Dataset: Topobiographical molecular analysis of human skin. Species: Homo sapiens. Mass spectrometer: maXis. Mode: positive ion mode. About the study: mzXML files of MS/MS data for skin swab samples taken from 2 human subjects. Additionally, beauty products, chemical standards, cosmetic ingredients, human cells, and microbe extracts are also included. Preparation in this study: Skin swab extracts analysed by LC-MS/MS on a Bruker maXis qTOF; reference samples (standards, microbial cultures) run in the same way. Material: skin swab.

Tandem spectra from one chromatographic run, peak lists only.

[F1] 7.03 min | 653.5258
Product m/z	Intensity
168.1065	3
337.1048	100
338.1089	35
339.1078	7
365.1373	4
366.1438	4
575.4089	5
576.4236	4
644.9518	5
651.4313	3

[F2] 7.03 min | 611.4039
Product m/z	Intensity
133.0846	14
177.1128	15
178.1153	17
267.1525	15
371.2589	15
531.3846	100
532.3889	37
533.3969	16
600.9182	21
603.4061	25

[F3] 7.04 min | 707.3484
Product m/z	Intensity
91.0554	11
117.0872	9
203.1800	9
215.0683	10
225.2011	9
365.1351	100
366.1377	21
367.2166	9
383.1759	10
411.2840	9

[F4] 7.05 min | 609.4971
Product m/z	Intensity
111.1175	22
133.0898	25
163.0766	26
177.1131	25
395.3660	42
429.3744	22
526.4351	25
527.4422	43
531.3867	100
532.3915	36

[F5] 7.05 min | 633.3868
Product m/z	Intensity
142.9401	58
243.1188	66
317.9525	49
513.3787	56
553.3683	49
554.4315	48
625.9185	67
630.2322	100
631.2386	49
631.4471	88

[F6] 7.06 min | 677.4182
Product m/z	Intensity
265.1029	7
327.1342	7
337.1039	45
338.1073	9
365.1367	100
366.1404	14
557.3989	21
558.4056	11
573.4073	6
675.4733	7

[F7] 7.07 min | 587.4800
Product m/z	Intensity
124.0799	27
133.0872	39
177.1148	41
480.2429	25
557.3987	24
578.9078	100
579.4102	41
579.9161	39
582.3992	32
584.9197	35

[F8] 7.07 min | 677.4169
Product m/z	Intensity
337.1056	40
337.1997	4
338.1081	8
365.1368	100
366.1372	16
422.2966	4
557.4018	8
558.4097	5
578.4076	4
597.4506	6

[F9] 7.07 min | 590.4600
Product m/z	Intensity
133.0834	27
337.1106	32
377.2063	20
578.9082	39
579.4075	19
579.9035	16
587.4215	81
587.9219	100
588.4283	52
588.9303	29

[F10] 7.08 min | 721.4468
Product m/z	Intensity
239.0836	20
294.6861	16
311.2377	17
365.1330	24
418.2815	19
601.4280	100
602.4328	32
619.4365	18
620.4365	20
719.4572	19

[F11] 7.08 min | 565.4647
Product m/z	Intensity
133.0862	17
134.0898	13
177.1130	19
399.3078	10
515.3321	10
556.8987	100
557.3998	36
557.9036	13
559.3671	26
559.8929	16

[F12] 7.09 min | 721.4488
Product m/z	Intensity
118.0985	20
142.9369	30
290.1571	24
301.0343	19
309.1744	19
537.7139	20
601.4310	100
602.4261	43
620.4457	24
719.4478	22

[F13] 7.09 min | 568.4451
Product m/z	Intensity
102.0646	23
133.0840	44
539.4995	14
556.8976	60
557.3975	20
559.3750	21
565.4100	93
565.9114	100
566.4122	63
566.9190	17

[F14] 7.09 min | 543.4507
Product m/z	Intensity
177.1123	21
329.3085	20
333.1865	26
352.7498	19
421.2512	21
534.8834	100
535.3864	66
535.8801	43
537.3569	48
537.8688	32

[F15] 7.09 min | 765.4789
Product m/z	Intensity
146.0896	38
314.8753	35
645.4526	100
646.4563	45
647.4534	49
663.4681	41
665.4701	59
687.3196	35
700.3975	41
761.4850	46

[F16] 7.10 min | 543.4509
Product m/z	Intensity
133.0844	23
177.1117	28
285.2787	26
337.1046	36
510.0062	22
534.8838	100
535.3820	71
535.8831	52
537.3614	46
537.8619	38

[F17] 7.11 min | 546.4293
Product m/z	Intensity
133.0844	25
337.1038	43
375.1951	17
534.8824	56
535.3869	48
535.8877	22
537.3622	60
543.3967	100
543.9002	71
544.4007	60

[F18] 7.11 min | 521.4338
Product m/z	Intensity
133.0861	13
177.1123	17
377.2123	20
406.2511	17
414.7581	20
512.8697	100
513.3737	43
513.8740	28
515.3493	46
515.8504	61

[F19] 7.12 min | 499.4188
Product m/z	Intensity
261.1116	9
384.2365	13
393.2597	12
395.2226	9
490.8571	100
491.3592	46
491.8623	15
493.3325	29
493.8429	23
494.3307	9

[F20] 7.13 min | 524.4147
Product m/z	Intensity
177.1114	17
512.8666	77
513.3716	58
513.8749	16
514.3848	15
515.3455	16
515.8473	22
521.3798	100
521.8848	78
522.3821	54

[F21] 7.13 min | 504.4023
Product m/z	Intensity
210.1197	10
395.2280	10
493.3386	37
493.8359	25
494.3454	13
494.8440	14
501.3192	13
501.8469	77
502.3489	100
502.8506	33

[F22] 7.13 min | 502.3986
Product m/z	Intensity
133.0851	25
377.2072	18
490.8571	73
491.3604	81
491.8638	18
493.3325	100
493.8328	64
499.3734	49
499.8756	68
500.8663	18

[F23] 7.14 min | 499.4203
Product m/z	Intensity
133.0858	16
329.3172	12
392.7421	12
482.3558	18
482.3694	12
490.8539	100
491.3608	47
491.8616	18
493.3384	51
493.8355	11

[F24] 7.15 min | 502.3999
Product m/z	Intensity
133.0860	46
490.8559	69
491.3560	65
491.8562	54
493.3369	78
493.8306	31
494.3380	37
499.3683	100
499.8740	76
500.3820	32

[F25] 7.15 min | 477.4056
Product m/z	Intensity
124.0777	13
133.0829	17
362.2195	17
371.2388	16
468.8454	100
469.3467	64
469.8440	20
471.3250	69
471.8234	31
472.3183	13

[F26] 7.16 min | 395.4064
Product m/z	Intensity
105.0703	49
117.0683	42
131.0849	60
133.1011	56
143.0884	44
145.1015	80
159.1162	100
255.2122	49
289.2926	42
301.2849	43

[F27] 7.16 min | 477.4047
Product m/z	Intensity
254.1382	14
276.1573	14
362.2258	15
377.2133	24
468.8462	100
469.3421	68
469.8394	16
471.3238	36
471.8232	46
472.3291	21

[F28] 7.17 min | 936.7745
Product m/z	Intensity
129.0691	83
145.0676	80
207.1169	90
268.1136	83
409.6968	83
505.4050	87
692.3121	87
789.3992	90
795.1132	83
857.0854	100

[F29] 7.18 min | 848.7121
Product m/z	Intensity
133.0894	32
276.1594	32
280.9446	33
459.2700	32
473.2705	38
567.9351	33
592.0389	32
831.6039	73
832.5999	100
846.5117	45

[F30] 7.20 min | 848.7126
Product m/z	Intensity
133.0882	17
175.1312	13
177.1134	21
221.1414	16
285.2797	16
309.1851	18
411.2518	13
441.2686	16
831.6016	100
832.6070	40

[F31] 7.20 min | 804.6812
Product m/z	Intensity
285.2733	29
293.1809	88
311.1889	100
312.1853	31
329.1956	28
498.4248	26
547.4065	33
548.4045	27
787.5776	36
788.5801	48

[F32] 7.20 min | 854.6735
Product m/z	Intensity
147.1007	42
281.0499	82
299.1881	44
447.9254	47
562.3694	100
649.7527	51
757.8611	53
833.6049	58
850.6440	45
851.6307	69

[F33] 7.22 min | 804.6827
Product m/z	Intensity
133.0843	29
285.2757	22
293.1787	55
311.1898	100
312.1919	24
547.4006	85
548.4048	53
787.5784	88
788.5768	27
789.5865	32

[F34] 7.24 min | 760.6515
Product m/z	Intensity
133.0854	24
177.1134	30
221.1371	17
285.2817	18
329.3073	14
397.2522	11
485.2902	12
743.5500	100
744.5535	29
745.5426	22

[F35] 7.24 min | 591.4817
Product m/z	Intensity
107.0495	5
157.1017	5
215.1763	4
302.2153	5
393.3548	6
411.3627	100
412.3657	41
413.3733	12
429.3724	13
431.3768	4

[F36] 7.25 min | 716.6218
Product m/z	Intensity
118.0963	11
133.0861	29
265.1635	12
285.2770	19
309.1879	14
379.2665	11
526.7235	11
699.5250	100
700.5250	45
701.5238	19

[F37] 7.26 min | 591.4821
Product m/z	Intensity
159.1169	8
177.1182	8
221.1408	8
309.2869	8
344.1061	9
411.3621	100
412.3638	51
413.3699	9
429.3741	18
589.3736	11

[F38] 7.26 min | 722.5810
Product m/z	Intensity
137.1023	66
149.1358	76
253.1977	66
318.2148	61
361.9547	63
441.2928	63
511.3092	74
596.3719	66
718.5619	79
719.5646	100

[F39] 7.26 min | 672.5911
Product m/z	Intensity
133.0848	20
177.1105	21
221.1388	17
285.2830	23
459.2837	9
655.4986	100
656.5032	30
657.5020	17
658.5168	11
669.4135	11

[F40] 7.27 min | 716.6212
Product m/z	Intensity
133.0876	64
256.0818	36
274.1803	36
285.2736	56
291.2182	38
346.2339	36
352.1862	38
699.5276	100
700.5228	58
701.5325	36

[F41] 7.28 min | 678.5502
Product m/z	Intensity
163.0739	7
249.0731	4
337.1065	42
338.1120	10
365.1364	100
366.1384	18
367.1422	6
674.5381	5
675.5334	5
678.5575	5

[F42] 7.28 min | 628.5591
Product m/z	Intensity
133.0857	17
265.1569	16
285.2794	12
309.1932	17
329.3094	14
415.2554	21
511.5924	11
551.5415	11
611.4745	100
612.4767	50

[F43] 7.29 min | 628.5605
Product m/z	Intensity
133.0851	29
177.1126	17
197.2241	5
221.1404	18
285.2772	18
329.3056	18
415.2550	6
611.4711	100
612.4758	34
613.4777	9

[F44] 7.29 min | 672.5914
Product m/z	Intensity
91.0535	22
133.0858	25
163.0745	24
429.2795	25
441.2719	38
471.2353	26
591.3521	22
655.4983	100
656.4991	45
657.5063	25

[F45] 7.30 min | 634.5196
Product m/z	Intensity
99.0441	44
110.0678	46
123.0786	48
244.0870	48
251.1769	46
311.1886	46
359.0516	60
437.2381	46
550.2007	86
631.4899	100

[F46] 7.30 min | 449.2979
Product m/z	Intensity
145.0987	6
161.0388	7
185.1349	6
219.2142	6
286.7532	7
369.1472	8
369.2962	100
370.2990	16
447.2971	8
447.5341	8

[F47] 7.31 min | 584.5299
Product m/z	Intensity
133.0859	14
177.1120	15
221.1393	9
241.2509	6
265.1644	10
285.2792	17
329.3046	13
371.2248	18
567.4469	100
568.4523	27

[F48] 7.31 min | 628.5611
Product m/z	Intensity
133.0827	27
177.1143	25
285.2756	23
309.1870	26
329.3031	30
365.1356	23
415.2505	22
427.0415	20
611.4702	100
612.4789	70

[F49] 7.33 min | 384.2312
Product m/z	Intensity
228.0792	24
252.0948	35
253.0939	14
261.2400	13
272.0680	100
273.0710	26
301.1522	16
319.0490	13
319.1580	36
355.1830	24

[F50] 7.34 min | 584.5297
Product m/z	Intensity
133.0858	17
177.1088	21
221.1384	17
223.0933	11
231.1148	13
285.2812	22
329.3039	22
417.1479	10
567.4451	100
568.4417	14

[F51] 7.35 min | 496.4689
Product m/z	Intensity
133.0860	9
177.1124	15
283.1763	34
284.1794	7
285.2785	10
329.3048	7
391.3421	7
479.3945	100
480.3975	32
481.3954	6

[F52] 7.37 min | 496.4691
Product m/z	Intensity
133.0850	17
177.1125	6
241.2542	5
283.1747	23
284.1791	5
285.2785	7
286.2835	7
329.3050	13
479.3945	100
480.3953	39

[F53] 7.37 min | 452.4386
Product m/z	Intensity
133.0862	22
141.1106	8
177.1108	23
239.1487	34
240.1466	9
285.2789	12
413.3777	9
435.3669	100
436.3677	22
437.3741	11

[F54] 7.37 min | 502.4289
Product m/z	Intensity
143.0867	100
145.0652	75
147.0284	79
265.1073	93
320.1992	89
395.7755	82
405.3379	96
411.2115	86
450.4877	82
478.0667	93

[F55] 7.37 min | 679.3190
Product m/z	Intensity
231.1328	9
282.0321	6
337.1033	67
338.1088	13
365.1358	100
365.2267	6
366.1371	49
367.1429	11
411.9457	7
512.3574	7

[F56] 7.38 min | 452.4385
Product m/z	Intensity
133.0848	14
177.1101	12
239.1487	37
285.2820	12
329.3085	7
367.1849	6
414.3848	6
435.3684	100
436.3723	32
437.3773	7

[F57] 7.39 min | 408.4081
Product m/z	Intensity
133.0872	27
177.1156	10
195.1232	58
196.1257	17
219.1112	7
320.2085	9
365.1373	11
391.3408	100
392.3467	45
393.3476	11

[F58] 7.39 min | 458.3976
Product m/z	Intensity
91.0592	83
111.1196	96
205.0464	79
217.0822	76
283.9990	83
293.8164	72
325.2011	76
374.7997	100
411.2196	86
455.1756	72

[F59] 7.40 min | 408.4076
Product m/z	Intensity
113.1331	8
133.0848	23
151.0945	10
195.1227	46
241.2531	16
285.2790	18
286.3158	8
329.3017	9
391.3413	100
392.3452	32

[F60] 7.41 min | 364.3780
Product m/z	Intensity
125.1343	16
133.0845	36
149.0654	16
151.0954	100
163.0791	19
243.0938	21
285.2758	16
347.3183	73
348.3184	31
349.3279	16

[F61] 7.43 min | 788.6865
Product m/z	Intensity
127.0476	69
173.1535	100
199.0829	69
249.2082	72
290.2453	69
380.9840	75
477.2672	78
509.2477	75
615.3706	94
623.2828	84

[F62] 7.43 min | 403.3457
Product m/z	Intensity
171.1383	100
172.1422	14
191.1808	8
275.2779	9
289.0880	7
339.3830	7
384.4069	8
385.3425	13
400.4122	8
401.2889	7

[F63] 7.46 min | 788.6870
Product m/z	Intensity
173.1537	100
175.1707	42
193.1244	55
205.7758	38
232.2071	37
327.1653	38
338.0983	40
351.9549	43
560.3693	45
604.8896	52

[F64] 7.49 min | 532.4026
Product m/z	Intensity
124.9883	9
149.0581	10
239.1516	14
434.0012	9
435.3648	100
436.3694	27
437.3712	14
452.3936	47
453.3905	31
529.3459	10

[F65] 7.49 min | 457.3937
Product m/z	Intensity
103.0816	50
111.1177	53
125.0630	60
141.1171	100
187.1505	68
199.0240	55
255.0837	55
319.6920	55
361.3350	53
413.2502	53

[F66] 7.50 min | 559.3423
Product m/z	Intensity
108.0930	38
309.2798	100
310.2833	65
319.1972	51
337.1028	40
372.1025	52
479.3924	54
480.4210	51
543.4699	40
547.9056	41

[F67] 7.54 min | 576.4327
Product m/z	Intensity
261.1124	19
322.1631	13
325.2043	12
337.1012	36
338.1071	26
365.1315	15
479.3933	78
480.3973	32
496.4202	100
497.4218	20

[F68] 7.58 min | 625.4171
Product m/z	Intensity
133.0790	5
135.0797	5
293.1841	5
374.1687	5
525.4194	7
542.5013	5
545.4022	100
546.4047	34
547.4080	11
589.5693	5

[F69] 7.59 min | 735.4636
Product m/z	Intensity
142.9407	22
175.1330	32
239.0913	24
280.1752	19
337.1009	27
571.4307	22
615.4436	100
616.4421	28
634.4570	35
635.4644	24

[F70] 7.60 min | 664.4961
Product m/z	Intensity
121.1079	10
197.0066	8
273.1705	9
337.1038	19
402.4407	9
567.4462	15
582.1674	9
584.4707	100
585.4780	32
589.4249	28

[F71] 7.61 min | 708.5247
Product m/z	Intensity
95.0853	9
273.1935	8
365.1356	100
366.1389	17
534.3311	8
611.4706	19
613.4876	10
628.4996	35
629.4963	26
633.4724	9

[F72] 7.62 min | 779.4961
Product m/z	Intensity
365.1354	25
368.1927	22
659.4730	100
660.4806	32
661.4791	20
677.4857	29
678.4930	46
679.4798	24
680.4835	23
691.3497	20

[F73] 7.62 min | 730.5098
Product m/z	Intensity
252.0757	4
256.8173	4
308.2736	4
369.4566	5
615.4379	11
630.5039	5
633.4526	100
634.4568	43
635.4490	13
727.6223	5

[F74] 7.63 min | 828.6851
Product m/z	Intensity
109.1020	15
133.0846	15
173.1517	16
174.1616	16
289.1115	15
289.1724	21
289.2400	15
309.2784	100
310.2799	44
812.5943	25

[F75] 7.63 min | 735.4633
Product m/z	Intensity
233.1732	36
283.1132	31
615.4392	100
616.4481	47
617.4575	30
634.4547	47
655.4884	33
655.5269	29
671.3673	34
693.3118	32

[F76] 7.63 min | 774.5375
Product m/z	Intensity
328.1875	5
374.9806	6
479.3326	5
497.0541	5
659.4735	6
673.5255	9
677.4793	100
678.4828	45
679.4788	10
693.4672	5

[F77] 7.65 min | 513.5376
Product m/z	Intensity
109.1005	19
113.1366	5
123.1195	7
151.1476	6
239.2365	100
240.2388	24
257.2480	75
258.2499	11
275.2581	9
347.2159	5

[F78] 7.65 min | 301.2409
Product m/z	Intensity
159.1395	14
165.1601	9
202.1865	12
240.2397	15
257.2449	27
258.2502	100
259.2554	18
275.2555	15
276.2581	15
277.2674	8

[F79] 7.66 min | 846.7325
Product m/z	Intensity
173.1539	49
231.1951	50
295.1932	72
314.2124	36
331.2189	100
551.4341	83
552.4319	78
569.4377	51
765.5228	48
829.6511	43

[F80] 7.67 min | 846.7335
Product m/z	Intensity
173.1503	66
175.1313	53
231.1939	69
233.1756	57
313.1594	40
331.2155	64
529.2869	57
551.4379	100
597.3824	55
766.5563	43

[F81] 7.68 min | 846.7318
Product m/z	Intensity
115.1121	19
124.0821	18
173.1550	100
226.9980	18
231.1949	23
233.1674	25
265.2562	18
281.0512	21
289.2390	23
830.6328	45

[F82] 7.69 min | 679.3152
Product m/z	Intensity
133.0883	4
287.1001	4
309.2754	4
337.1051	34
338.1054	13
365.1361	100
365.9984	4
366.1397	29
367.1424	4
632.4498	4

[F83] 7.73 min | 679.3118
Product m/z	Intensity
117.0938	4
142.0896	4
191.1759	4
337.1049	42
338.1069	9
339.1125	4
349.8990	4
365.1360	100
366.1384	28
367.1458	5

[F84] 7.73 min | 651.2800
Product m/z	Intensity
147.0501	5
169.0980	7
177.1130	6
221.1408	6
285.0421	6
309.2817	13
337.1046	100
338.1083	31
339.1103	8
635.4719	8

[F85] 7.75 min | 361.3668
Product m/z	Intensity
105.0327	38
106.0366	12
147.1128	5
151.0951	8
163.0753	100
164.0794	21
194.2036	4
249.1611	4
321.2129	4
342.6693	4

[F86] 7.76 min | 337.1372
Product m/z	Intensity
90.9454	89
107.0723	89
127.1104	85
134.9965	77
188.0110	85
196.1063	100
217.0324	85
238.1039	81
267.9411	81
299.9866	96

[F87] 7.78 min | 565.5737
Product m/z	Intensity
199.1668	11
247.2401	28
265.2516	100
266.2554	24
267.2570	9
283.2623	39
523.4139	12
529.4949	10
530.4946	9
547.5034	13

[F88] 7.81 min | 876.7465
Product m/z	Intensity
133.0884	77
137.1000	100
159.1395	73
265.1592	70
267.1573	73
311.2764	70
337.1038	80
385.3314	77
613.5175	93
859.6364	73

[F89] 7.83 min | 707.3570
Product m/z	Intensity
185.7848	8
186.1237	7
221.1438	9
247.9824	8
327.2266	8
337.1138	12
345.7199	7
365.1381	100
366.1392	36
377.3292	9

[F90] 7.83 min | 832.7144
Product m/z	Intensity
177.1130	54
193.1024	54
341.8820	54
353.2072	100
386.8042	59
486.3888	48
491.3786	57
492.3670	48
517.3562	48
815.6185	65

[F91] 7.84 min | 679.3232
Product m/z	Intensity
239.9299	8
265.1494	7
289.9709	6
337.1041	70
338.1061	23
365.1357	100
366.1393	29
447.3365	7
484.2731	6
677.4269	7

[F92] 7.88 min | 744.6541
Product m/z	Intensity
133.0852	26
247.8102	29
313.3138	42
337.1045	32
353.2095	27
357.3394	33
504.3116	51
727.5532	100
728.5667	49
729.5557	35

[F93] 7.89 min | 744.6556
Product m/z	Intensity
116.0804	15
133.0847	23
177.1129	37
221.1354	29
233.1701	15
313.3091	19
427.3154	16
727.5553	100
728.5650	46
730.5660	16

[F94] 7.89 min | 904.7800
Product m/z	Intensity
135.1214	23
173.1523	100
175.1644	21
231.1961	29
233.1778	41
289.2354	42
290.2453	22
347.2787	25
436.5193	28
888.6676	24

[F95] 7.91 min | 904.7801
Product m/z	Intensity
115.1099	84
231.1991	94
257.0566	81
315.1508	74
348.9477	77
365.1358	100
439.0656	81
453.2606	84
485.2528	84
887.6681	77

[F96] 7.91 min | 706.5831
Product m/z	Intensity
103.0776	6
133.0906	7
184.0760	8
365.0180	6
365.1356	100
366.1383	17
367.1431	6
641.3722	7
702.5510	9
703.5612	9

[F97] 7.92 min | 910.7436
Product m/z	Intensity
142.9346	49
211.0750	49
211.0981	62
449.2565	60
532.9209	55
585.5261	57
617.8594	53
671.3433	60
885.1544	53
906.6909	100

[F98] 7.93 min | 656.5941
Product m/z	Intensity
131.0728	17
133.0842	16
177.1102	16
221.1397	22
313.3115	24
353.2119	18
357.3419	21
415.2502	34
639.5024	100
640.5005	31

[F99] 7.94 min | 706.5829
Product m/z	Intensity
124.0778	9
235.7872	10
275.1989	9
277.1385	9
302.1811	11
343.1371	9
361.9626	9
365.1367	100
366.1399	31
702.5607	10

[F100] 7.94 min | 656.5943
Product m/z	Intensity
133.0866	22
177.1126	16
221.1392	19
265.1633	16
313.3084	15
357.3358	29
415.2565	23
639.5030	100
640.5068	47
641.5106	13
